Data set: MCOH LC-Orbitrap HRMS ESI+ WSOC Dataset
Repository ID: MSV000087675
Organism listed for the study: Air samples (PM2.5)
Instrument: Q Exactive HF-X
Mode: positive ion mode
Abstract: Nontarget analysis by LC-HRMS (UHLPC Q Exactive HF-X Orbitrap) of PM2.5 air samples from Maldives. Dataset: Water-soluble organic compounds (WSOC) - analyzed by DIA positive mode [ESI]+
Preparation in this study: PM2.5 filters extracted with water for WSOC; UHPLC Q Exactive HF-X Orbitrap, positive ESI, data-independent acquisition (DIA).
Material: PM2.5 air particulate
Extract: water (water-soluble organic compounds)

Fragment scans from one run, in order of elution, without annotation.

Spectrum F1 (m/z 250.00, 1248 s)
dominant, 50-100%:
149.0235, 62.9820, 65.0388, 57.0702, 91.0595
intermediate, 10-50%:
55.0546, 128.9535, 227.1754, 81.0773, 69.0700, 95.0899, 79.0591, 67.0544, 95.0535, 71.0856, 83.0931, 59.0607, 114.0915, 109.1013, 96.0852, 115.0543, 53.0390

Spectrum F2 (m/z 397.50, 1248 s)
dominant, 50-100%:
89.0658, 133.0860, 137.0086, 177.1122
intermediate, 10-50%:
152.0194, 153.0035, 57.0702, 118.9981, 363.2683, 75.0284, 71.0856, 85.1080, 134.0088, 155.0991, 221.1385, 170.0300, 144.0296, 199.1253, 73.0285, 160.0245, 364.2716, 55.0546

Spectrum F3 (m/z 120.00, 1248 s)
dominant, 50-100%:
59.0494, 100.0791
intermediate, 10-50%:
58.0290, 65.0388, 55.0546, 58.0654, 98.9876, 79.0591, 69.0700, 91.0595, 67.0544, 59.0732, 62.9819, 69.0336, 78.9992, 118.0864, 53.0390, 62.9293, 53.0026, 81.0773, 95.0535, 105.0461

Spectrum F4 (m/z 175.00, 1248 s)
dominant, 50-100%:
149.0235, 65.0388, 163.0390, 121.0286, 83.0931
intermediate, 10-50%:
55.0546, 63.0232, 135.0441, 62.9293, 91.0595, 121.0397, 95.0535, 81.0773, 62.9820, 79.0591, 138.9929, 72.0445, 133.0285, 53.0390, 51.0233, 109.0649, 105.0460

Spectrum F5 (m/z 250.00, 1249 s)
dominant, 50-100%:
149.0235, 62.9820, 65.0388, 57.0702, 91.0595
intermediate, 10-50%:
227.1755, 128.9536, 55.0546, 81.0773, 95.0899, 69.0700, 79.0591, 83.0931, 67.0544, 95.0535, 59.0607, 114.0915, 71.0857, 109.1013, 96.0852, 53.0390, 115.0544

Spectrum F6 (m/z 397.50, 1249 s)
dominant, 50-100%:
89.0658, 137.0086, 133.0860, 177.1123, 152.0195
intermediate, 10-50%:
153.0035, 57.0702, 118.9981, 363.2684, 75.0284, 71.0856, 134.0089, 85.1080, 170.0300, 155.0991, 221.1386, 199.1254, 144.0297, 114.0915, 69.0700, 160.0246, 364.2719

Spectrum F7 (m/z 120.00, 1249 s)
dominant, 50-100%:
59.0494, 100.0791
intermediate, 10-50%:
58.0290, 55.0546, 65.0388, 58.0654, 98.9876, 69.0700, 79.0591, 91.0595, 67.0544, 69.0336, 62.9820, 59.0732, 78.9992, 95.0535, 81.0773, 62.9293, 118.0863, 53.0026
minor, 0-10%:
53.0389, 50.0155

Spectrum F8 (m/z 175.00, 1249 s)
dominant, 50-100%:
149.0235, 65.0388, 138.9928, 163.0390, 83.0931, 121.0285, 62.9293
intermediate, 10-50%:
55.0546, 135.0441, 63.0231, 95.0535, 91.0595, 121.0397, 62.9819, 81.0773, 72.0445, 79.0591, 140.9910, 51.0233, 133.0284, 64.9274, 53.0389

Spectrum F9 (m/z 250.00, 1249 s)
dominant, 50-100%:
149.0234, 62.9819, 91.0594, 57.0702
intermediate, 10-50%:
65.0387, 128.9535, 227.1754, 55.0546, 81.0773, 69.0700, 95.0899, 79.0591, 95.0535, 83.0931, 114.0914, 67.0544, 71.0856, 59.0606, 115.0543, 109.1013, 53.0389, 96.0852

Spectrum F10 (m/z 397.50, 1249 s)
dominant, 50-100%:
89.0658, 137.0086, 133.0860, 177.1122, 153.0035, 152.0194
intermediate, 10-50%:
118.9980, 363.2682, 57.0702, 75.0284, 71.0856, 134.0088, 170.0300, 85.1079, 155.0991, 221.1385, 199.1252, 69.0700, 160.0245, 364.2716, 149.0235, 114.0915

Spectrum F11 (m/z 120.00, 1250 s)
dominant, 50-100%:
59.0494, 100.0791
intermediate, 10-50%:
58.0290, 65.0388, 58.0654, 55.0546, 98.9876, 91.0595, 79.0591, 69.0700, 67.0544, 59.0732, 62.9819, 62.9293, 69.0336, 78.9992, 53.0390, 118.0863, 95.0535, 53.0026, 81.0773
minor, 0-10%:
105.0460

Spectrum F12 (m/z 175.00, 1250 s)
dominant, 50-100%:
149.0235, 65.0388, 163.0390, 121.0285, 83.0931, 138.9928
intermediate, 10-50%:
55.0546, 63.0232, 135.0441, 95.0535, 62.9820, 91.0595, 72.0445, 62.9293, 121.0397, 79.0591, 81.0773, 51.0233, 53.0390, 140.9910, 133.0285, 93.0742
